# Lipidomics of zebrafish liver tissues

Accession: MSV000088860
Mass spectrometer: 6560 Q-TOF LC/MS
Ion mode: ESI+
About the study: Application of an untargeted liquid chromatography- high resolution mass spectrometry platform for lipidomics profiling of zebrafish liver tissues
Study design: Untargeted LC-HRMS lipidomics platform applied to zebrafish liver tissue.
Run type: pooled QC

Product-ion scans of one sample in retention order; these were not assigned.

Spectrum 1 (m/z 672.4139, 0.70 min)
#Ion m/z	Height
67.0134	73
73.0633	181
89.0591	1000
133.0869	388
177.1108	127
239.1452	70
432.2765	141
438.2197	37
448.7614	148
505.2644	60
519.4119	53
654.3700	74

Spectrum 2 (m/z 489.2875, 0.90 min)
#Ion m/z	Height
264.9507	184
428.9597	191
431.0909	111
489.2841	1000

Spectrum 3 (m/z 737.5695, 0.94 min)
#Ion m/z	Height
337.2097	135
595.9126	35
679.5073	1000
680.5062	228

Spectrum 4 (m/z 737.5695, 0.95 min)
#Ion m/z	Height
420.9713	170
546.9933	50
573.8748	97
621.9515	245
679.5077	1000
680.4961	188
737.5679	152

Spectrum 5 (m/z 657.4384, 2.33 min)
#Ion m/z	Height
199.1357	72
556.7922	124
657.4303	1000

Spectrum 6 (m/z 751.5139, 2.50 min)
#Ion m/z	Height
336.9089	68
376.2588	1000
377.2619	126
381.7248	27
388.1423	44
554.5154	149
720.5294	86
734.3830	43

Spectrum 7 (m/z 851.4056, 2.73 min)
#Ion m/z	Height
437.1962	1000
438.1953	195
453.1757	28

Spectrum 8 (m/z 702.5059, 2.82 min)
#Ion m/z	Height
87.0440	1000
117.0888	55
133.0875	87
145.0898	160
233.1783	104
235.1333	36
377.0829	29
605.3994	111
684.4339	62

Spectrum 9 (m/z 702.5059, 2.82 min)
#Ion m/z	Height
87.0440	1000
203.1293	151
315.2933	27
407.3023	25
417.2175	30
442.2683	78
643.9543	36
685.4719	89
702.4981	512

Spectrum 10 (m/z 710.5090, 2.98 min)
#Ion m/z	Height
81.0670	76
87.0453	230
89.0597	291
101.0583	79
109.1001	178
131.0694	121
133.0813	68
133.1053	78
177.1109	180
207.1346	33
249.1816	73
287.2339	50
305.2480	1000
306.2485	247
321.2421	88
331.2610	80
393.3023	58
415.2579	88
456.3043	64
596.3190	35
675.4702	59

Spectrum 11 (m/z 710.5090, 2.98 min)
#Ion m/z	Height
133.0872	135
147.1190	62
161.1302	154
175.0979	57
236.1562	71
273.1594	98
287.2365	296
305.2487	703
307.2664	250
393.2919	81
409.3119	21
487.3376	93
595.9160	130
675.4683	666
676.4720	122
710.5082	1000

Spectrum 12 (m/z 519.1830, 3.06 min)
#Ion m/z	Height
69.0343	131
89.0602	53
519.1795	1000
